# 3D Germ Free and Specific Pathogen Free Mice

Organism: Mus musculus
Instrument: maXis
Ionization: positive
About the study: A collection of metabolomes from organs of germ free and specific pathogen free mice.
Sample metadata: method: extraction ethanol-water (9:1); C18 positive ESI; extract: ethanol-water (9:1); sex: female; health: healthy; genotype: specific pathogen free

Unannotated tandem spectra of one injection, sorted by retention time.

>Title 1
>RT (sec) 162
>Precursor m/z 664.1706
Ion m/z,Relative
129.104,18
177.032,25
259.120,22
437.151,100
438.152,48
535.120,20
566.196,57
567.197,26
568.192,23
664.170,29

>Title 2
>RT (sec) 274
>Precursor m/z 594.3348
Ion m/z,Relative
184.074,100
201.045,10
271.133,10
401.024,13
471.271,11
476.242,11
551.741,10
574.305,14
576.322,13
592.310,11

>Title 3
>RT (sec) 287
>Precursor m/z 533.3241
Ion m/z,Relative
83.089,11
104.106,17
184.072,34
208.066,19
215.183,17
227.140,14
337.251,29
462.268,100
463.267,35
464.265,15

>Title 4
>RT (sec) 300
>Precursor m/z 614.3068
Ion m/z,Relative
104.108,21
120.083,17
129.055,15
184.072,100
354.094,21
375.219,16
393.697,16
555.226,17
557.259,17
614.309,18

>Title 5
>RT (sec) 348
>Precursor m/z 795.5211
Ion m/z,Relative
227.137,4
302.984,4
335.205,5
387.783,4
406.804,5
409.255,100
410.260,19
411.264,11
427.205,6
428.215,4

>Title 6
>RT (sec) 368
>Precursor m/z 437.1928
Ion m/z,Relative
95.090,16
120.833,18
147.084,19
175.142,16
184.072,23
213.162,22
222.148,17
275.138,16
295.154,18
437.193,100

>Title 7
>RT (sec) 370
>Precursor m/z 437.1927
Ion m/z,Relative
113.025,11
117.078,10
140.063,11
184.070,21
215.125,11
221.161,10
254.773,12
271.116,12
435.264,12
437.191,100

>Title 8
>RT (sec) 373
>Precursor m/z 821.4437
Ion m/z,Relative
119.087,6
184.075,6
327.999,5
407.238,24
409.241,5
437.194,100
438.197,28
439.195,4
453.173,5
525.302,5

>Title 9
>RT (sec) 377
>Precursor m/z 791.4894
Ion m/z,Relative
146.899,4
184.072,18
319.685,5
339.290,5
407.239,100
408.242,14
409.241,5
429.232,5
455.160,4
687.365,4

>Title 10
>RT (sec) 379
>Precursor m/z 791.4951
Ion m/z,Relative
159.089,8
184.072,30
252.162,8
405.224,8
406.237,8
407.239,100
408.243,26
409.248,7
413.235,7
528.194,8

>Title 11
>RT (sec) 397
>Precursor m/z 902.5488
Ion m/z,Relative
104.108,61
184.071,59
313.277,25
507.241,21
531.252,26
542.322,100
543.322,35
566.317,58
567.325,21
590.324,53

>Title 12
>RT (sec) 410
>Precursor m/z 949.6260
Ion m/z,Relative
104.109,37
115.097,22
184.072,25
222.090,12
400.746,15
454.282,13
496.337,100
497.342,25
518.320,67
519.320,17

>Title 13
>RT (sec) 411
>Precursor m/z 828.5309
Ion m/z,Relative
172.106,16
184.073,52
403.875,17
459.248,30
460.259,17
518.319,100
519.327,18
520.333,16
544.331,21
826.472,17

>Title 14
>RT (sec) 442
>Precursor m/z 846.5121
Ion m/z,Relative
184.074,100
185.074,11
313.271,13
314.277,9
339.385,8
341.320,8
342.301,8
547.372,8
549.296,9
828.485,9

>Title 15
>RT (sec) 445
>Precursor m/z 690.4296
Ion m/z,Relative
184.074,100
185.075,12
347.217,11
348.212,7
349.239,18
361.191,7
363.247,11
373.236,15
397.236,12
690.427,8

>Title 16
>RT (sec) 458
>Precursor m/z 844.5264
Ion m/z,Relative
147.890,5
184.073,100
185.078,11
313.273,7
478.320,6
826.483,6
829.524,5
842.493,6
842.522,6
844.532,12

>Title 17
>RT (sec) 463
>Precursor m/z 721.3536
Ion m/z,Relative
184.074,100
283.020,64
347.219,34
393.243,21
395.225,34
397.234,65
398.236,25
399.250,73
461.325,44
721.351,79

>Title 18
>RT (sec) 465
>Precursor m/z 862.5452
Ion m/z,Relative
125.002,8
184.074,100
185.080,17
599.502,8
603.541,9
808.502,6
843.517,9
844.531,7
860.529,9
862.538,11

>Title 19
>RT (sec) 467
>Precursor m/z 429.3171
Ion m/z,Relative
86.100,12
116.964,10
145.107,13
159.084,13
165.089,11
184.078,13
313.197,17
325.330,13
372.223,11
429.316,100

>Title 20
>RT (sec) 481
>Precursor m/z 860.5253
Ion m/z,Relative
184.074,100
185.077,11
313.278,8
599.507,7
603.525,9
824.545,6
842.508,6
842.553,6
844.526,5
860.522,18

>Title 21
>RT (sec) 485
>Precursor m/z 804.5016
Ion m/z,Relative
146.983,12
184.074,100
185.073,12
313.271,23
462.278,12
603.534,16
625.514,15
650.419,12
802.517,16
804.505,15

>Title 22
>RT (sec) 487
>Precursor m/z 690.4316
Ion m/z,Relative
177.097,13
184.071,100
331.167,12
333.236,20
335.251,54
347.216,13
357.241,15
377.262,60
379.222,19
380.221,14

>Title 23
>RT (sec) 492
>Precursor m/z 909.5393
Ion m/z,Relative
184.076,100
283.020,47
293.186,18
629.538,33
645.465,21
649.520,22
650.520,20
808.577,19
905.538,20
907.519,18

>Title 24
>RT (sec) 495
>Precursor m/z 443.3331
Ion m/z,Relative
87.099,14
123.045,14
135.081,14
142.950,13
158.994,13
184.075,21
185.119,16
252.102,12
331.223,16
443.335,100

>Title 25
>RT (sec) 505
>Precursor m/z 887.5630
Ion m/z,Relative
105.070,9
129.066,9
184.073,100
185.075,8
341.302,25
342.306,10
625.508,13
627.533,69
628.539,28
629.545,14

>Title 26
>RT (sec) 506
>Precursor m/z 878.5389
Ion m/z,Relative
184.075,100
185.080,18
283.021,15
305.976,17
341.308,17
603.527,12
689.665,14
781.556,19
876.539,16
878.544,16

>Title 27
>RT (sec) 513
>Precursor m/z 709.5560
Ion m/z,Relative
128.944,9
184.073,56
349.269,19
351.251,38
353.264,100
354.270,26
379.280,89
379.334,9
380.286,22
381.292,18

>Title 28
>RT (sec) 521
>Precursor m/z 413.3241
Ion m/z,Relative
107.056,15
110.102,11
123.043,10
125.000,13
128.115,13
137.131,11
172.063,11
264.280,11
285.155,10
413.323,100

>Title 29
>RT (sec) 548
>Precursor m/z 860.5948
Ion m/z,Relative
184.074,100
283.022,9
341.299,12
599.492,8
603.531,13
803.503,8
856.572,8
857.567,11
858.597,8
860.590,11

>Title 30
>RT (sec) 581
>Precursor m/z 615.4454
Ion m/z,Relative
87.046,8
137.091,8
166.089,8
221.191,8
264.263,8
289.154,8
533.347,8
543.406,10
612.401,9
615.444,100

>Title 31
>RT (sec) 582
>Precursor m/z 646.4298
Ion m/z,Relative
185.198,13
253.275,13
280.155,28
441.302,15
474.284,23
534.297,21
535.309,13
586.406,27
587.411,14
646.431,100

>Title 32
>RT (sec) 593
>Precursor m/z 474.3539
Ion m/z,Relative
116.050,15
125.129,13
163.012,13
171.063,15
220.966,14
362.229,31
363.235,17
430.313,14
472.329,13
474.354,100

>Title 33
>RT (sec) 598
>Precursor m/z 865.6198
Ion m/z,Relative
146.981,20
184.074,32
280.239,20
443.212,18
563.391,21
603.516,28
800.069,17
807.567,21
862.674,18
865.625,100

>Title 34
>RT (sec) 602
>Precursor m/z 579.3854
Ion m/z,Relative
133.089,20
281.174,39
282.315,20
299.216,22
321.206,29
392.434,16
443.355,17
467.255,26
504.344,16
579.386,100

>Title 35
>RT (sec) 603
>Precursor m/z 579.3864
Ion m/z,Relative
79.977,11
125.083,11
247.178,12
282.314,17
299.217,12
321.203,14
467.263,16
492.549,11
577.399,22
579.388,100

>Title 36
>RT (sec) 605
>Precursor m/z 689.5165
Ion m/z,Relative
159.144,9
200.122,8
233.159,8
377.334,7
431.254,8
632.445,11
686.436,8
687.481,11
687.517,9
689.515,100

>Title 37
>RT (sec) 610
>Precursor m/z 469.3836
Ion m/z,Relative
88.076,13
101.062,14
101.104,13
109.103,15
258.249,13
281.138,17
307.255,16
353.156,16
383.140,12
469.384,100

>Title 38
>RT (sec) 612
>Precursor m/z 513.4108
Ion m/z,Relative
163.161,9
180.109,8
189.119,8
215.119,8
256.272,8
275.216,8
313.196,8
381.806,8
494.498,9
513.412,100

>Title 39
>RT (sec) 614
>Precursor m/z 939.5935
Ion m/z,Relative
215.148,13
441.201,10
471.228,11
472.239,11
637.099,10
638.309,21
694.376,17
695.365,11
750.427,11
939.596,100

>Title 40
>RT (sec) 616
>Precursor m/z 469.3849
Ion m/z,Relative
110.075,4
137.100,3
140.070,3
239.091,3
254.248,11
295.177,4
345.309,3
411.163,3
466.287,3
469.386,100

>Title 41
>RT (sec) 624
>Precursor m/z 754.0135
Ion m/z,Relative
87.046,42
117.088,16
184.074,100
200.119,55
203.131,24
287.176,29
664.481,16
698.488,20
709.380,17
710.384,19

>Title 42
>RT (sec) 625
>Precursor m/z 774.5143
Ion m/z,Relative
110.073,16
184.073,100
245.225,10
385.265,11
629.535,10
630.543,12
631.564,11
633.523,10
772.540,16
774.513,21

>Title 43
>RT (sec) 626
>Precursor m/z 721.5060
Ion m/z,Relative
184.075,65
495.266,42
551.325,42
552.327,23
577.519,24
578.532,23
607.384,27
663.454,34
664.450,35
685.435,100

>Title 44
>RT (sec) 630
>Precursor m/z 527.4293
Ion m/z,Relative
88.081,10
126.067,10
133.085,9
144.079,11
149.143,9
333.352,9
389.003,9
525.380,10
525.424,13
527.428,100

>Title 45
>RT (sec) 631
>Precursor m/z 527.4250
Ion m/z,Relative
103.078,14
118.082,14
149.131,14
217.089,13
227.203,15
234.180,16
242.119,13
462.445,16
525.287,14
527.429,100

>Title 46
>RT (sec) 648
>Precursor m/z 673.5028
Ion m/z,Relative
213.017,18
276.938,16
335.222,30
342.764,14
345.984,15
347.094,16
373.229,15
668.887,16
670.420,14
673.501,100

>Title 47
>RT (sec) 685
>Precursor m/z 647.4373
Ion m/z,Relative
58.090,12
80.944,12
167.070,13
213.077,24
252.264,21
264.266,100
265.268,31
282.276,20
589.445,16
647.430,34

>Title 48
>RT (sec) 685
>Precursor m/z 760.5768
Ion m/z,Relative
86.101,11
99.083,9
106.968,10
124.999,8
157.121,8
184.072,100
215.173,9
331.193,8
618.545,9
760.568,8

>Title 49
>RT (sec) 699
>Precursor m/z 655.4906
Ion m/z,Relative
111.119,23
178.113,23
192.150,22
225.078,38
271.111,22
344.180,25
406.407,22
487.240,25
532.482,29
655.488,100

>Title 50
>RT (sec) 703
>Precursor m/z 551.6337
Ion m/z,Relative
89.062,28
111.081,39
235.131,35
282.206,34
298.171,28
403.230,30
413.048,27
436.123,27
449.373,27
551.633,100

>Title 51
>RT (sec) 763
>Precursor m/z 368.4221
Ion m/z,Relative
96.924,7
100.019,8
105.067,7
163.028,8
223.201,7
321.235,7
324.320,10
325.323,8
339.889,9
368.422,100

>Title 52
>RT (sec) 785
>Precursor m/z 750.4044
Ion m/z,Relative
112.900,12
216.951,13
329.130,11
335.046,10
709.378,100
709.464,12
710.381,54
711.379,70
712.382,13
712.453,10

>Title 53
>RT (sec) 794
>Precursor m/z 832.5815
Ion m/z,Relative
146.981,38
184.074,100
207.999,43
648.510,16
649.525,24
651.523,18
773.515,18
774.502,26
774.584,19
832.574,55
